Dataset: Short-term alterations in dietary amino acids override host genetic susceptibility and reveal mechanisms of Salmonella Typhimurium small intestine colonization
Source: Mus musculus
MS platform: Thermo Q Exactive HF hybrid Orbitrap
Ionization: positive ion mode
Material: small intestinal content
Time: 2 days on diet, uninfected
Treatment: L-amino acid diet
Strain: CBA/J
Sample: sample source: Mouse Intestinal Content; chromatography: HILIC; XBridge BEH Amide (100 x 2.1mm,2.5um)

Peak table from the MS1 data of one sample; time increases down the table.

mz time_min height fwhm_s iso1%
588.299 7.44 9.0e5 6 -
280.148 7.45 5.6e5 5 -
250.175 7.46 1.3e6 6 17
887.017 7.46 1.2e6 5 52
643.152 7.46 8.2e5 4 23
599.196 7.47 1.3e6 5 -
329.182 7.47 7.8e5 6 -
266.160 7.47 5.8e5 6 -
644.372 7.47 5.6e5 4 -
719.420 7.47 9.6e5 5 44
272.172 7.47 6.3e5 6 21
1034.572 7.47 5.2e5 4 -
1033.904 7.48 1.5e6 4 -
1033.235 7.48 9.5e5 4 102
533.239 7.48 1.3e6 5 29
374.284 7.48 1.2e6 5 -
530.330 7.48 9.1e5 5 30
334.161 7.48 8.9e5 6 -
667.360 7.48 5.4e5 3 58
520.262 7.49 9.5e5 5 26
521.293 7.49 5.5e5 4 -
1033.570 7.49 1.7e6 4 -
280.128 7.49 1.4e6 30 -
242.102 7.50 5.4e5 26 -
503.246 7.50 5.2e5 5 30
391.238 7.50 5.1e5 4 -
74.096 7.51 3.3e6 2 -
761.899 7.51 1.0e6 4 81
375.187 7.51 6.1e5 8 -
563.794 7.51 5.8e5 4 67
603.310 7.51 5.1e5 3 -
726.458 7.51 7.7e5 4 87
857.513 7.51 6.8e5 4 88
306.166 7.51 6.3e5 5 16
310.140 7.52 1.4e6 4 16
405.228 7.52 6.4e5 4 -
289.151 7.52 5.8e5 5 -
572.011 7.52 5.3e5 5 95
763.414 7.52 5.1e5 5 -
579.237 7.52 7.2e5 10 -
421.256 7.52 6.0e5 6 27
474.329 7.52 5.8e5 5 24
831.493 7.53 3.4e6 4 41
401.287 7.54 1.9e6 4 20
693.927 7.54 1.2e6 4 80
246.145 7.54 1.9e6 4 11
347.193 7.55 9.6e5 6 16
419.244 7.55 5.9e5 5 -
450.256 7.55 5.7e5 9 -
531.350 7.55 9.7e5 4 -
278.132 7.55 6.1e5 8 -
887.954 7.55 5.4e5 4 72
502.324 7.55 5.3e5 13 47
460.313 7.56 1.3e6 5 23
532.144 7.56 1.2e6 5 24
671.804 7.56 6.2e5 4 88
330.166 7.56 6.0e5 6 20
311.124 7.57 2.7e6 5 -
189.135 7.57 2.7e6 5 -
74.096 7.58 3.7e6 19 -
320.182 7.58 5.5e5 6 -
232.118 7.59 1.1e6 25 -
522.304 7.59 8.6e5 4 23
488.291 7.59 6.5e5 7 21
492.293 7.59 6.1e5 6 -
152.057 7.60 8.6e5 1 -
218.125 7.61 1.9e6 5 8
278.132 7.61 5.8e5 13 -
1029.507 7.62 2.0e6 5 51
499.306 7.62 9.4e5 6 46
448.240 7.62 7.4e5 5 23
840.530 7.62 6.6e5 4 41
269.161 7.62 3.0e6 6 13
152.057 7.62 1.8e6 1 -
191.103 7.62 1.6e6 5 9
515.258 7.63 2.7e6 6 58
278.115 7.63 8.0e5 11 -
278.116 7.63 6.8e5 4 -
261.116 7.64 2.2e6 28 -
430.303 7.64 1.8e6 6 21
639.202 7.64 5.6e5 6 28
458.309 7.65 3.2e6 6 25
303.166 7.65 6.7e5 7 15
152.057 7.65 2.3e6 4 7
368.145 7.65 1.0e6 5 22
732.396 7.65 6.8e5 4 70
432.245 7.65 7.5e5 6 -
406.256 7.65 5.6e5 4 44
423.260 7.66 7.9e5 5 24
586.393 7.66 7.6e5 5 28
608.031 7.66 6.1e5 4 -
361.172 7.67 1.4e6 8 18
458.334 7.68 7.6e5 5 31
361.208 7.68 7.2e5 5 -
404.214 7.68 5.2e5 6 -
317.182 7.68 9.5e5 8 -
318.166 7.68 8.4e5 7 19
513.801 7.68 7.2e5 5 -
513.309 7.68 5.8e5 6 -
370.197 7.68 5.3e5 4 -
247.140 7.70 1.6e6 6 12
693.394 7.70 8.9e5 4 33
393.250 7.70 1.3e6 4 21
367.150 7.70 6.0e5 7 21
373.281 7.71 2.1e6 5 22
194.140 7.71 5.8e5 5 20
584.324 7.71 2.2e6 5 65
304.150 7.71 7.9e5 6 16
693.896 7.71 6.4e5 4 46
541.319 7.72 5.0e5 4 67
360.243 7.72 2.2e6 5 8
389.203 7.72 8.2e5 5 24
699.451 7.72 8.1e5 5 -
262.140 7.72 7.6e5 5 13
350.229 7.72 7.1e5 4 -
577.222 7.72 1.9e6 9 -
495.766 7.73 7.1e5 6 -
391.237 7.73 6.2e5 5 21
665.877 7.74 5.8e5 5 18
990.954 7.75 9.1e5 6 124
286.151 7.75 7.4e5 5 15
979.550 7.75 7.1e5 7 -
812.480 7.75 5.5e5 6 37
227.655 7.75 5.4e5 4 24
362.229 7.76 9.5e5 9 39
130.050 7.76 1.7e6 1 -
665.376 7.76 9.5e5 5 28
692.432 7.76 8.5e5 5 33
454.302 7.76 7.4e5 5 26
516.314 7.77 6.9e5 5 -
618.804 7.77 6.0e5 7 -
487.324 7.78 6.5e5 6 -
503.771 7.78 8.7e5 4 59
654.333 7.79 1.3e6 4 58
572.331 7.79 8.7e5 5 25
692.933 7.79 7.2e5 5 -
348.176 7.79 6.1e5 6 -
572.999 7.79 5.1e5 5 -
166.053 7.79 3.5e6 5 7
572.665 7.80 8.6e5 4 -
944.531 7.81 1.0e6 7 -
490.300 7.82 5.5e5 4 46
547.272 7.83 7.1e5 5 -
519.241 7.83 1.1e6 5 -
549.343 7.83 5.8e5 5 -
522.269 7.83 8.6e5 5 59
290.135 7.83 8.5e5 6 11
201.087 7.84 1.7e6 5 -
219.098 7.84 1.4e6 5 -
689.409 7.84 1.2e6 6 -
293.145 7.84 6.6e5 5 -
850.154 7.84 5.9e5 5 66
746.071 7.85 2.3e6 5 118
169.058 7.85 1.6e6 7 -
532.144 7.85 1.5e6 5 22
390.198 7.85 6.2e5 16 -
827.512 7.85 5.2e5 3 98
344.707 7.85 9.1e5 4 27
688.406 7.86 3.4e6 6 -
101.071 7.86 1.7e6 6 -
940.876 7.86 8.3e5 6 -
171.076 7.86 7.2e5 6 -
85.029 7.86 6.3e5 3 -
572.307 7.86 7.1e5 6 -
850.488 7.86 6.3e5 4 104
554.264 7.86 6.1e5 4 -
941.544 7.86 5.7e5 2 -
148.518 7.86 5.6e5 5 -
147.605 7.86 5.4e5 6 -
149.058 7.86 9.5e5 5 -
398.203 7.86 6.7e5 6 23
132.054 7.87 9.6e5 6 -
326.182 7.87 6.9e5 12 -
741.377 7.87 5.1e5 5 20
940.541 7.87 6.2e5 5 -
565.167 7.88 9.7e5 5 -
130.053 7.88 1.1e6 3 -
667.838 7.88 9.3e5 5 69
147.080 7.88 9.2e5 2 -
274.140 7.88 8.1e5 5 -
941.210 7.88 7.6e5 6 -
85.029 7.88 5.7e5 3 -
148.058 7.89 2.2e6 2 -
130.048 7.89 1.2e6 1 -
556.803 7.90 1.0e6 5 66
417.290 7.90 9.0e5 5 13
156.150 7.90 8.2e5 4 -
820.066 7.90 7.7e5 5 125
322.187 7.90 2.1e6 5 -
88.040 7.90 1.3e6 1 -
342.156 7.90 1.1e6 5 26
390.187 7.90 7.8e5 6 27
289.151 7.90 6.0e5 5 -
810.062 7.90 7.4e5 4 122
762.942 7.90 5.5e5 6 107
649.379 7.91 8.4e5 5 78
352.198 7.91 8.1e5 8 22
370.208 7.91 7.2e5 6 -
345.250 7.91 6.1e5 5 24
387.271 7.91 3.2e6 7 18
161.129 7.92 1.2e6 4 -
206.102 7.92 5.8e5 10 -
522.627 7.92 5.4e5 5 -
672.335 7.92 1.2e6 12 35
719.425 7.92 5.1e5 2 -
224.113 7.93 1.9e6 11 -
191.103 7.93 1.8e6 4 -
418.229 7.93 5.4e5 4 -
144.102 7.93 5.1e5 4 -
287.117 7.93 3.0e6 4 14
131.053 7.93 2.2e6 2 -
266.123 7.93 8.3e5 7 -
74.096 7.93 3.4e6 7 6
149.064 7.93 3.1e6 2 -
572.150 7.93 1.8e6 5 21
522.293 7.93 9.1e5 5 31
331.234 7.93 7.7e5 4 19
460.313 7.93 6.9e5 8 22
604.890 7.93 6.9e5 5 70
469.241 7.93 6.0e5 4 23
88.040 7.94 3.0e6 2 5
333.192 7.94 2.8e6 4 19
464.262 7.94 7.1e5 4 -
104.107 7.94 2.6e6 1 -
218.114 7.94 2.6e6 4 -
631.377 7.94 1.9e6 4 28
374.203 7.95 3.3e6 5 17
616.366 7.95 1.4e6 5 -
396.185 7.95 1.1e6 4 20
458.308 7.95 9.8e5 4 22
727.885 7.96 8.3e5 4 66
770.383 7.96 7.2e5 6 87
247.058 7.96 1.0e6 4 -
517.335 7.96 6.9e5 5 -
436.242 7.96 5.8e5 5 41
708.377 7.96 5.3e5 5 39
631.306 7.96 5.1e5 3 -
104.107 7.97 3.9e6 3 -
74.096 7.97 3.3e6 2 -
680.882 7.97 9.5e5 5 81
276.156 7.97 8.0e5 5 16
319.161 7.97 6.4e5 11 -
529.203 7.97 5.6e5 9 27
259.107 7.97 1.4e6 5 -
259.164 7.97 7.7e5 6 -
531.314 7.97 7.6e5 4 -
292.150 7.97 6.9e5 6 -
248.124 7.97 5.9e5 5 -
257.063 7.98 8.2e5 6 -
184.073 7.98 1.0e6 6 -
125.000 7.98 8.8e5 6 -
368.229 7.99 1.3e6 6 -
303.145 7.99 9.4e5 5 -
405.198 7.99 6.4e5 4 21
360.150 7.99 5.3e5 5 -
598.392 7.99 1.0e6 5 -
219.098 7.99 8.0e5 5 -
104.107 8.00 3.4e6 2 7
74.096 8.00 3.3e6 2 -
356.181 8.00 8.5e5 5 -
706.325 8.00 6.6e5 5 36
409.244 8.00 5.7e5 7 -
733.905 8.01 2.8e6 5 68
87.056 8.01 1.8e6 2 -
634.331 8.02 5.4e5 5 44
635.288 8.02 5.2e5 5 34
430.302 8.02 1.1e6 6 23
294.181 8.03 2.5e6 6 19
743.441 8.03 1.8e6 6 34
490.192 8.03 1.5e6 15 -
444.318 8.03 1.0e6 5 -
87.056 8.03 2.4e6 4 -
116.034 8.03 1.5e6 3 -
517.300 8.03 1.1e6 3 -
198.124 8.03 8.7e5 5 12
633.829 8.03 7.8e5 4 31
555.356 8.03 6.6e5 6 72
731.466 8.03 5.9e5 5 -
448.255 8.03 5.1e5 5 -
74.096 8.04 3.6e6 27 -
155.043 8.04 9.7e5 5 -
359.240 8.04 3.7e6 5 -
516.359 8.04 6.9e5 5 -
398.156 8.04 5.2e5 4 -
618.286 8.04 1.1e6 3 -
488.319 8.05 5.2e5 6 -
515.355 8.06 2.8e6 5 -
360.243 8.06 5.6e5 6 -
900.445 8.06 1.3e6 5 93
320.144 8.06 8.2e5 10 16
873.003 8.06 8.1e5 3 94
294.192 8.06 7.4e5 5 -
219.134 8.06 6.5e5 6 16
805.339 8.06 5.3e5 4 39
845.923 8.07 1.9e6 4 -
366.214 8.07 1.3e6 17 -
587.376 8.07 1.0e6 5 31
456.318 8.07 7.3e5 7 -
231.145 8.07 1.5e6 5 11
446.297 8.07 6.6e5 6 -
661.370 8.08 6.1e5 4 37
177.087 8.08 2.2e6 4 8
411.235 8.08 2.1e6 5 19
846.424 8.08 1.6e6 4 52
616.853 8.08 8.7e5 5 60
461.251 8.08 7.6e5 5 21
349.172 8.08 7.2e5 5 -
545.366 8.08 6.8e5 5 30
332.075 8.08 6.1e5 8 -
405.228 8.08 5.4e5 4 -
345.224 8.09 3.2e6 5 15
478.270 8.10 8.8e5 5 -
796.475 8.11 1.3e6 6 23
340.198 8.11 1.1e6 6 21
298.103 8.11 8.0e5 4 15
654.300 8.11 5.7e5 6 76
269.161 8.11 3.8e6 5 13
304.150 8.11 9.1e5 6 -
359.265 8.12 3.7e6 8 17
357.250 8.12 1.5e6 24 -
399.243 8.13 6.4e5 6 -
479.272 8.13 5.5e5 8 -
795.472 8.13 3.3e6 6 -
204.098 8.13 2.0e6 5 9
953.509 8.13 1.1e6 5 25
581.313 8.13 1.0e6 5 58
636.008 8.13 7.0e5 5 -
319.211 8.13 6.0e5 6 39
954.010 8.13 5.9e5 5 -
333.192 8.14 3.0e6 5 17
230.114 8.14 1.4e6 5 -
897.508 8.14 7.3e5 4 -
365.218 8.14 6.1e5 4 19
645.345 8.14 5.2e5 6 -
673.383 8.14 1.1e6 5 45
953.007 8.14 1.0e6 5 -
673.633 8.14 8.2e5 6 -
264.108 8.15 3.9e6 6 -
402.198 8.15 7.5e5 5 20
442.277 8.15 5.3e5 16 27
457.787 8.16 7.7e5 5 46
635.674 8.16 6.0e5 6 -
221.113 8.16 1.1e6 5 11
673.132 8.16 8.6e5 4 29
897.842 8.16 6.0e5 5 -
793.420 8.17 7.7e5 5 -
914.567 8.17 6.4e5 4 56
198.085 8.17 5.6e5 5 -
508.262 8.17 1.5e6 5 20
521.308 8.17 8.6e5 7 -
501.340 8.17 7.9e5 6 28
219.129 8.18 8.2e5 7 23
293.190 8.18 1.7e6 5 -
326.182 8.18 3.3e6 5 16
585.372 8.18 3.1e6 5 27
290.135 8.18 7.0e5 5 13
876.025 8.19 3.6e6 6 86
527.816 8.19 7.7e5 5 18
581.335 8.19 6.8e5 4 60
293.691 8.19 5.2e5 5 -
473.308 8.20 1.2e6 6 21
923.018 8.20 7.5e5 6 58
334.161 8.20 5.8e5 6 -
390.213 8.21 9.6e5 5 -
692.373 8.21 1.6e6 6 34
923.520 8.21 8.1e5 5 28
346.690 8.21 6.2e5 6 -
714.451 8.21 5.5e5 5 44
260.197 8.21 3.9e6 6 14
744.365 8.21 8.7e5 4 70
319.161 8.22 7.6e5 7 -
642.351 8.22 2.0e6 5 69
509.272 8.23 8.7e5 6 -
345.177 8.23 5.7e5 7 -
405.198 8.24 3.5e6 5 18
351.203 8.24 6.0e5 5 -
403.230 8.24 5.4e5 5 -
385.256 8.25 1.3e6 29 -
586.320 8.25 9.4e5 4 51
466.266 8.25 6.2e5 5 -
393.198 8.25 5.1e5 5 22
534.304 8.25 5.1e5 5 25
804.714 8.26 1.2e6 5 127
460.313 8.26 8.1e5 9 22
862.467 8.26 6.1e5 5 50
474.304 8.26 5.5e5 5 -
690.382 8.26 5.8e5 5 78
664.365 8.27 1.6e6 4 15
664.334 8.27 9.3e5 5 30
85.029 8.27 8.6e5 5 -
144.066 8.27 7.5e5 7 -
198.053 8.27 6.9e5 5 -
310.095 8.27 6.5e5 5 -
145.050 8.28 7.1e5 6 -
404.229 8.28 1.3e6 5 -
966.513 8.28 9.6e5 5 112
377.222 8.28 6.6e5 5 -
97.029 8.28 5.4e5 6 -
663.863 8.28 2.2e6 4 29
488.308 8.28 1.2e6 6 26
